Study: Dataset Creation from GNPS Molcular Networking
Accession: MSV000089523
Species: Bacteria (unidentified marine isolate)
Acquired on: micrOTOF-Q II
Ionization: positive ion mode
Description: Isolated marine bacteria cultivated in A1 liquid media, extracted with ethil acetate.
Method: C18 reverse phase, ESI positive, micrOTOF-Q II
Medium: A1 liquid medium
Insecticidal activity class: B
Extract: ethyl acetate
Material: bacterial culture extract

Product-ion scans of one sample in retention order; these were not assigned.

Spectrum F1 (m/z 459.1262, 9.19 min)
  459.133		1.000
  441.114		0.665
  337.066		0.413
  442.115		0.262
  367.078		0.240
  313.068		0.210
  423.107		0.188
  365.103		0.175
  457.184		0.135
  314.069		0.090
  351.076		0.088
  339.111		0.087
  105.066		0.083
  123.046		0.080
  425.102		0.079
  393.094		0.078
  338.075		0.075
  363.116		0.075
  95.008		0.074
  98.059		0.073
  354.153		0.073
  443.144		0.065

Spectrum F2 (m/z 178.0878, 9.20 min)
  106.064		1.000
  105.052		0.836
  104.042		0.776
  120.043		0.703
  117.052		0.612
  121.061		0.545
  108.036		0.455
  91.050		0.430
  116.051		0.394
  122.058		0.345
  107.066		0.321
  141.050		0.321
  97.002		0.255
  110.069		0.242
  133.067		0.230
  161.080		0.230
  109.066		0.212
  99.023		0.194
  142.125		0.164
  94.910		0.127
  124.973		0.109
  135.980		0.067

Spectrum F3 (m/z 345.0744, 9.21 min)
  345.075		1.000
  282.073		0.116
  315.128		0.111
  343.188		0.104
  312.153		0.094
  264.075		0.093
  271.080		0.083
  267.076		0.076
  150.075		0.060
  130.063		0.057
  284.062		0.053
  314.123		0.051
  296.109		0.049
  299.057		0.049
  285.099		0.048
  281.092		0.047
  301.235		0.046
  107.047		0.044
  118.070		0.044
  257.165		0.044
  328.176		0.044
  91.052		0.043

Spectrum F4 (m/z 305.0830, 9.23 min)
  285.105		1.000
  303.133		0.609
  105.068		0.497
  256.089		0.466
  260.070		0.360
  123.081		0.348
  117.049		0.335
  109.062		0.323
  257.101		0.317
  122.058		0.304
  271.162		0.280
  277.082		0.273
  279.108		0.273
  273.120		0.261
  278.098		0.261
  101.036		0.255
  103.054		0.255
  261.109		0.255
  107.042		0.248
  140.059		0.248
  276.082		0.242
  287.154		0.242

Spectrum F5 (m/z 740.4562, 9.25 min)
  740.456		1.000
  738.435		0.159
  723.436		0.025
  737.413		0.019
  345.071		0.018
  323.091		0.013
  423.132		0.011
  441.151		0.011
  482.160		0.010
  459.125		0.010
  418.138		0.010
  421.127		0.010
  464.140		0.010
  309.176		0.009
  311.089		0.009
  312.109		0.009
  419.119		0.009
  611.410		0.009
  641.585		0.009
  379.152		0.009
  637.288		0.008
  298.814		0.008

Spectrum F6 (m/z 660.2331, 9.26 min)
  345.074		1.000
  338.139		0.737
  346.075		0.444
  339.158		0.313
  277.107		0.169
  312.124		0.126
  341.152		0.113
  302.113		0.106
  381.065		0.103
  296.155		0.101
  300.076		0.098
  284.145		0.097
  629.259		0.094
  430.334		0.090
  289.123		0.089
  292.050		0.089
  173.087		0.086
  260.085		0.086
  336.179		0.083
  429.176		0.083
  658.195		0.083
  492.674		0.082

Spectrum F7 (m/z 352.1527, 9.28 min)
  352.153		1.000
  173.062		0.135
  110.060		0.105
  334.142		0.070
  350.130		0.019
  335.141		0.018
  145.063		0.018
  115.051		0.018
  105.029		0.013
  111.063		0.012
  316.124		0.011
  109.064		0.011
  144.054		0.011
  174.079		0.010
  201.053		0.009
  117.065		0.009
  243.100		0.008
  126.044		0.007
  268.081		0.007
  103.051		0.006
  118.068		0.006
  310.092		0.006

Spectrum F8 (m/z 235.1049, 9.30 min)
  151.039		1.000
  191.074		0.861
  115.055		0.747
  107.050		0.660
  125.059		0.329
  91.049		0.308
  110.036		0.232
  121.061		0.226
  135.076		0.214
  116.056		0.206
  103.052		0.179
  137.021		0.170
  105.066		0.160
  192.074		0.143
  102.042		0.132
  117.066		0.129
  149.098		0.122
  133.069		0.120
  95.047		0.115
  108.046		0.104
  145.059		0.099
  147.041		0.099

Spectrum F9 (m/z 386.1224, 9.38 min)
  173.059		1.000
  368.116		0.294
  201.055		0.231
  356.072		0.146
  115.047		0.131
  145.068		0.112
  384.151		0.087
  105.030		0.075
  174.066		0.072
  350.097		0.062
  131.049		0.060
  369.104		0.058
  103.048		0.056
  369.249		0.050
  117.065		0.050
  107.041		0.048
  370.114		0.048
  116.059		0.042
  298.210		0.041
  379.079		0.040
  146.054		0.038
  270.106		0.036

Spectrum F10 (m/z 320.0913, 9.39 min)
  302.077		1.000
  318.162		0.460
  109.065		0.381
  105.068		0.376
  274.102		0.318
  126.070		0.239
  272.151		0.213
  132.036		0.209
  118.063		0.201
  151.096		0.201
  287.113		0.201
  147.052		0.197
  264.172		0.184
  108.072		0.180
  114.045		0.180
  284.267		0.180
  115.055		0.176
  276.119		0.167
  99.094		0.163
  153.111		0.163
  277.137		0.163
  81.978		0.159

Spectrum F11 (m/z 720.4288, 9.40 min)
  720.429		1.000
  439.136		0.078
  574.371		0.029
  704.429		0.021
  284.137		0.016
  718.421		0.015
  311.104		0.014
  437.139		0.014
  436.164		0.013
  717.378		0.012
  438.136		0.011
  575.385		0.010
  704.203		0.010
  718.886		0.010
  276.103		0.009
  338.097		0.009
  435.160		0.009
  441.169		0.009
  263.073		0.008
  384.170		0.008
  391.083		0.008
  423.174		0.008

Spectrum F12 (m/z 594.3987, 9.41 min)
  594.399		1.000
  310.110		0.134
  98.093		0.043
  311.111		0.025
  312.117		0.021
  592.377		0.017
  292.102		0.017
  284.141		0.014
  432.338		0.014
  307.120		0.010
  274.080		0.010
  110.063		0.010
  306.123		0.008
  293.103		0.007
  320.097		0.007
  356.057		0.007
  384.060		0.006
  433.350		0.006
  338.089		0.006
  302.085		0.006
  340.077		0.006
  469.153		0.006
